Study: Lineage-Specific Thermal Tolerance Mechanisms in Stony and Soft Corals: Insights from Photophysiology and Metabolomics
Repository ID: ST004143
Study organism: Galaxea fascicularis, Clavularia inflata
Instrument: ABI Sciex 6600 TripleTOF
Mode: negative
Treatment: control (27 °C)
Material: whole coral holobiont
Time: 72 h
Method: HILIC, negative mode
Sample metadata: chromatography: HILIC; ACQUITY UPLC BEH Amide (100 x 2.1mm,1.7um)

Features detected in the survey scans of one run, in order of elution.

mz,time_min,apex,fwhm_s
898.588,2.57,9.0e3,4
1043.446,2.57,3.9e3,3
1041.449,2.57,3.7e3,3
963.427,2.57,2.0e3,3
1025.475,2.58,2.6e4,3
605.354,2.58,1.8e4,4
907.540,2.58,1.4e4,4
776.230,2.58,8.7e3,2
587.348,2.58,8.5e3,3
636.423,2.58,8.4e3,3
593.235,2.58,8.2e3,9
507.270,2.58,7.6e3,2
1079.420,2.58,5.0e3,4
963.492,2.58,3.7e3,5
545.354,2.58,3.1e3,8
193.017,2.58,2.6e3,19
360.095,2.58,2.5e3,4
582.131,2.58,2.1e3,8
770.185,2.59,3.7e4,4
387.086,2.59,3.5e4,3
243.062,2.59,2.9e4,6
677.121,2.59,2.3e4,3
909.557,2.59,2.2e4,3
613.238,2.59,1.6e4,3
271.999,2.59,1.6e4,18
134.892,2.59,1.5e4,27
300.039,2.59,1.4e4,14
730.463,2.59,1.3e4,3
579.259,2.59,1.2e4,5
452.094,2.59,1.1e4,8
516.128,2.59,1.0e4,9
1129.472,2.59,7.0e3,4
211.108,2.59,6.7e3,3
905.527,2.59,6.7e3,3
397.258,2.59,6.6e3,9
553.516,2.59,6.0e3,3
367.061,2.59,5.1e3,4
760.508,2.59,5.0e3,4
273.997,2.59,5.0e3,19
252.031,2.59,4.3e3,3
1005.500,2.59,3.9e3,4
954.504,2.59,3.6e3,6
1062.438,2.59,3.3e3,2
703.160,2.59,3.3e3,4
236.022,2.59,3.2e3,18
1024.495,2.59,3.1e3,2
617.212,2.59,2.8e3,3
506.122,2.59,2.6e3,4
403.182,2.59,2.4e3,8
107.036,2.60,3.8e4,8
170.023,2.60,2.6e4,6
649.196,2.60,2.4e4,6
509.287,2.60,1.1e4,4
133.628,2.60,8.3e3,7
172.021,2.60,7.6e3,6
92.025,2.60,5.2e3,8
701.163,2.60,5.1e3,3
887.573,2.60,4.9e3,3
595.241,2.60,4.4e3,17
175.006,2.60,4.3e3,21
252.035,2.60,3.8e3,6
820.559,2.60,3.8e3,12
665.183,2.60,3.6e3,4
259.014,2.60,3.2e3,11
269.112,2.60,3.1e3,29
542.335,2.60,2.0e3,4
134.865,2.60,1.9e3,16
651.201,2.61,1.8e4,4
553.266,2.61,1.5e4,5
419.086,2.61,1.1e4,6
873.338,2.61,9.0e3,4
421.083,2.61,2.3e3,5
848.240,2.62,2.2e4,4
577.323,2.62,1.8e4,3
531.165,2.62,1.7e4,4
733.178,2.62,1.6e4,4
917.499,2.62,1.6e4,4
918.500,2.62,8.5e3,3
804.250,2.62,7.6e3,4
650.212,2.62,7.5e3,6
660.154,2.62,5.5e3,5
661.154,2.62,4.4e3,4
915.483,2.62,2.7e3,4
732.473,2.62,2.0e3,5
670.196,2.63,2.2e4,2
641.111,2.63,1.8e4,4
701.115,2.63,1.6e4,4
1091.459,2.63,7.4e3,2
671.188,2.63,7.2e3,3
483.270,2.64,3.7e4,3
229.065,2.64,5.7e3,4
1089.446,2.64,3.9e3,3
275.096,2.64,2.7e3,4
481.256,2.65,2.5e4,2
900.535,2.65,2.1e4,4
895.514,2.65,1.6e4,4
397.141,2.65,1.1e4,2
377.266,2.65,1.1e4,3
339.180,2.65,7.4e3,22
226.996,2.65,6.7e3,22
893.500,2.65,6.0e3,3
368.015,2.65,5.8e3,2
242.066,2.65,5.2e3,4
623.175,2.65,4.3e3,5
186.040,2.65,3.9e3,12
675.134,2.65,3.5e3,3
705.140,2.65,2.5e3,4
1023.505,2.66,2.2e4,4
215.032,2.66,2.2e4,43
144.869,2.66,1.6e4,28
258.921,2.66,1.4e4,11
648.460,2.66,1.2e4,3
341.063,2.66,9.8e3,7
325.201,2.66,8.7e3,18
375.095,2.66,4.5e3,6
627.281,2.66,3.6e3,3
356.123,2.66,2.2e3,6
581.257,2.66,2.1e3,8
591.218,2.66,1.9e3,8
337.121,2.67,1.5e4,4
155.910,2.67,1.2e4,15
981.498,2.67,5.9e3,9
124.991,2.67,2.3e3,16
332.914,2.67,2.2e3,9
198.954,2.68,1.5e4,20
1007.513,2.68,1.0e4,9
658.382,2.68,8.9e3,4
579.250,2.68,8.1e3,4
254.006,2.68,7.1e3,10
871.513,2.68,6.6e3,4
312.908,2.68,5.4e3,10
212.056,2.68,5.3e3,5
330.918,2.68,4.8e3,9
218.066,2.68,4.8e3,7
257.926,2.68,4.7e3,10
621.177,2.68,3.9e3,3
343.061,2.68,3.9e3,9
182.932,2.68,3.9e3,10
276.931,2.68,3.7e3,9
359.063,2.68,3.5e3,3
319.004,2.68,3.4e3,10
302.928,2.68,3.3e3,10
300.995,2.68,3.2e3,20
174.041,2.68,2.8e3,10
380.905,2.68,2.7e3,9
252.941,2.68,2.6e3,9
159.905,2.68,2.5e3,14
501.017,2.68,2.4e3,3
450.150,2.68,2.3e3,5
325.103,2.68,2.1e3,5
298.999,2.68,2.1e3,14
287.076,2.68,2.1e3,12
314.905,2.68,2.1e3,11
612.238,2.68,2.0e3,5
228.993,2.68,1.9e3,18
999.505,2.70,2.9e4,5
1009.526,2.70,2.7e4,7
620.426,2.70,1.2e4,4
997.494,2.70,9.2e3,4
405.095,2.70,7.8e3,4
1041.514,2.70,3.6e3,5
545.355,2.70,2.7e3,13
540.363,2.70,2.6e3,9
499.017,2.70,2.5e3,3
558.234,2.70,2.0e3,5
287.124,2.71,1.5e4,4
223.072,2.71,5.9e3,4
650.473,2.71,4.1e3,4
975.499,2.71,2.2e3,3
135.031,2.72,2.5e4,7
830.586,2.72,1.7e4,5
657.138,2.72,1.4e4,4
241.082,2.72,5.7e3,3
136.039,2.72,4.8e3,16
828.572,2.72,3.9e3,7
197.092,2.72,2.7e3,8
977.518,2.72,2.3e3,5
243.018,2.72,2.2e3,10
525.223,2.72,2.1e3,6
577.240,2.73,9.3e3,9
984.514,2.73,7.7e3,7
609.228,2.73,5.4e3,9
246.137,2.73,4.8e3,5
595.246,2.73,3.7e3,15
335.971,2.73,2.9e3,15
654.291,2.73,2.6e3,7
406.040,2.73,1.9e3,5
802.557,2.74,1.9e4,5
554.101,2.74,7.1e3,4
387.086,2.74,4.3e3,5
197.958,2.74,3.7e3,14
309.133,2.74,3.5e3,4
622.440,2.74,2.2e3,6
219.079,2.74,2.0e3,7
248.134,2.74,1.9e3,3
772.201,2.75,2.2e4,4
613.233,2.75,1.7e4,3
653.201,2.75,1.3e4,3
467.250,2.75,9.1e3,3
882.597,2.75,6.6e3,4
